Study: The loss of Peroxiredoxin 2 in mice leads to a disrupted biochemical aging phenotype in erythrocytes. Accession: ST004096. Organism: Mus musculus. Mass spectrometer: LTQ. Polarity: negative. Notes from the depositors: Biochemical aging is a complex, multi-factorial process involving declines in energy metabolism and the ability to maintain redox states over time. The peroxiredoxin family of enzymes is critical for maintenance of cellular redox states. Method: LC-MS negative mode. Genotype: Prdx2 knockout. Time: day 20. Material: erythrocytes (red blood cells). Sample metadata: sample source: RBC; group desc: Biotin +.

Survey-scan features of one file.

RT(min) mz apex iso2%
4.07 204.1 2.2e4 -
4.07 219.1 1.3e4 -
4.07 156.5 5.5e4 -
4.12 143.2 4.6e4 -
4.39 228.9 2.6e4 -
4.39 512.2 1.7e4 15
4.56 106.4 2.8e4 -
4.62 157.2 7.4e4 -
4.62 211.2 1.7e4 -
4.66 293.1 2.3e5 3
4.69 243.2 3.1e5 2
4.75 305.1 3.9e4 4
4.81 424.8 4.8e4 4
4.81 362.9 2.3e4 -
4.82 311.1 2.3e4 -
4.84 299.3 2.9e4 -
4.86 313.2 7.9e4 4
4.87 145.0 5.1e4 -
4.93 106.2 2.8e4 -
4.93 122.4 1.8e4 -
4.93 190.3 6.2e6 1
4.93 189.5 1.5e6 -
4.93 188.5 1.7e5 -
4.93 236.1 3.4e4 -
4.93 381.1 3.1e4 -
4.93 380.2 2.1e4 -
4.93 235.3 1.4e4 -
4.94 257.2 2.1e4 10
4.94 187.3 1.6e4 -
4.96 171.2 4.7e4 -
4.96 297.2 2.2e4 -
5.02 474.7 5.4e4 -
5.02 412.8 3.3e4 -
5.02 339.2 2.1e4 -
5.03 277.1 6.8e4 -
5.05 257.2 1.7e4 -
5.06 211.2 1.8e4 -
5.06 447.2 1.6e4 22
5.07 271.2 5.1e4 -
5.07 279.2 2.7e4 -
5.07 292.0 2.3e4 -
5.08 316.2 1.5e4 -
5.09 339.2 7.1e4 -
5.10 330.6 1.9e4 -
5.11 377.8 3.0e4 -
5.11 206.3 1.4e4 -
5.12 341.2 4.0e4 -
5.12 335.0 1.6e4 -
5.12 277.2 2.7e5 -
5.12 338.7 1.5e5 -
5.14 149.1 3.2e4 -
5.14 194.1 2.9e4 -
5.14 353.3 1.6e4 -
5.14 249.2 2.5e5 4
5.14 310.8 2.1e5 -
5.14 310.2 4.0e4 -
5.15 742.2 3.2e4 -
5.17 362.7 1.3e4 -
5.18 367.3 6.5e4 -
5.18 726.2 2.5e4 18
5.18 266.4 1.6e4 -
5.18 378.6 1.6e4 -
5.19 290.2 2.1e4 -
5.19 305.2 1.4e4 -
5.20 463.6 2.6e4 -
5.20 241.2 2.1e4 -
5.20 402.2 2.0e4 -
5.21 222.4 2.9e4 -
5.22 381.3 2.6e5 5
5.22 199.2 3.9e5 1
5.23 330.6 2.6e4 -
5.23 367.2 1.9e4 -
5.24 646.1 2.3e5 9
5.24 322.6 3.4e4 -
5.24 105.9 1.8e4 -
5.24 315.4 1.4e4 -
5.24 474.2 3.9e4 -
5.24 632.1 3.8e4 15
5.24 269.4 3.6e4 -
5.24 443.2 2.1e4 -
5.25 456.5 1.1e6 3
5.25 412.9 2.0e5 -
5.25 455.1 5.1e4 -
5.25 443.8 4.2e4 -
5.25 488.3 3.3e4 7
5.25 444.5 2.6e4 -
5.25 412.2 1.7e4 -
5.25 487.5 1.4e4 -
5.26 395.3 4.0e4 -
5.26 454.3 2.1e4 -
5.26 473.2 2.0e4 -
5.26 453.2 1.6e4 -
5.27 265.2 2.7e4 -
5.27 397.3 2.3e4 -
5.27 357.0 2.1e4 -
5.27 249.3 1.6e4 -
5.27 297.3 6.3e4 -
5.27 225.2 4.2e4 -
5.27 296.4 3.4e4 -
5.27 250.4 2.9e4 -
5.27 358.8 2.2e4 -
5.27 295.3 1.5e4 -
5.27 307.2 1.5e4 -
5.28 238.4 1.6e4 -
5.28 226.4 1.3e4 -
5.29 439.4 2.2e4 -
5.29 166.2 1.6e4 -
5.29 560.8 1.6e4 -
5.29 821.0 1.6e4 -
5.29 213.2 4.2e7 1
5.29 426.9 2.9e6 6
5.29 426.2 1.3e6 -
5.29 258.9 2.7e5 -
5.29 273.9 4.0e4 -
5.29 532.0 3.9e4 -
5.29 333.4 3.7e4 -
5.29 330.8 3.2e4 -
5.29 476.4 3.0e4 -
5.29 200.2 2.7e4 -
5.29 859.5 2.6e4 -
5.29 175.1 2.5e4 -
5.29 305.1 2.3e4 -
5.29 382.8 2.2e4 -
5.29 452.6 2.1e4 -
5.29 499.3 2.1e4 -
5.29 762.7 2.1e4 -
5.29 313.2 2.1e4 -
5.29 417.1 2.0e4 -
5.29 328.2 1.7e4 -
5.29 574.2 1.5e4 -
5.29 794.2 1.5e4 -
5.29 538.4 1.4e4 -
5.29 618.1 1.4e4 -
5.29 415.1 1.4e4 -
5.30 274.9 3.8e4 -
5.30 440.5 1.6e4 -
5.30 340.6 1.5e4 -
5.30 267.2 1.4e4 -
5.31 338.8 9.6e4 -
5.31 299.3 9.4e4 -
5.31 277.2 7.9e4 -
5.31 485.4 2.2e4 -
5.31 547.8 1.8e4 -
5.31 460.4 1.6e4 -
5.32 385.2 1.1e5 -
5.32 359.2 2.9e4 -
5.32 360.3 1.6e4 -
5.32 409.3 5.9e4 -
5.32 339.4 2.0e4 -
5.32 233.2 1.8e4 -
5.33 311.2 1.5e5 -
5.33 372.8 5.6e4 -
5.33 383.1 1.8e4 -
5.34 239.3 3.4e4 -
5.34 421.2 2.3e4 -
5.34 392.6 1.8e4 -
5.34 109.2 1.4e4 -
5.35 254.4 1.9e7 2
5.35 253.5 6.4e6 -
5.35 252.5 1.5e6 -
5.35 509.3 1.4e6 6
5.35 508.3 8.3e5 -
5.35 507.3 2.9e5 -
5.35 251.5 2.1e5 -
5.35 300.2 9.3e4 -
5.35 299.4 8.9e4 -
5.35 468.3 5.9e4 16
5.35 467.5 5.5e4 -
5.35 106.0 5.0e4 -
5.35 315.2 3.4e4 -
5.35 321.3 3.1e4 -
5.35 314.4 2.9e4 -
5.35 871.3 2.2e4 -
5.35 352.2 2.0e4 -
5.35 129.2 1.9e4 -
5.35 434.4 1.8e4 -
5.35 180.2 1.5e4 -
5.35 250.5 9.8e4 -
5.35 506.3 7.3e4 -
5.35 249.4 2.6e4 -
5.35 504.6 1.8e4 -
5.35 338.4 1.4e4 -
5.36 227.3 1.8e6 2
5.36 482.3 9.2e4 -
5.36 291.3 7.9e4 -
5.36 461.5 1.8e4 -
5.36 441.0 1.5e4 -
5.37 497.4 1.5e4 -
5.37 248.3 1.4e4 -
5.38 301.3 1.6e5 -
5.38 386.7 6.5e4 -
5.38 354.4 1.3e4 -
5.38 325.2 1.8e5 -
5.38 425.2 2.3e4 -
5.38 568.2 1.9e4 -
5.39 544.2 5.7e4 11
5.39 293.3 2.9e4 -
5.40 453.3 2.2e4 -
5.40 489.4 2.2e4 -
5.40 355.2 1.4e4 -
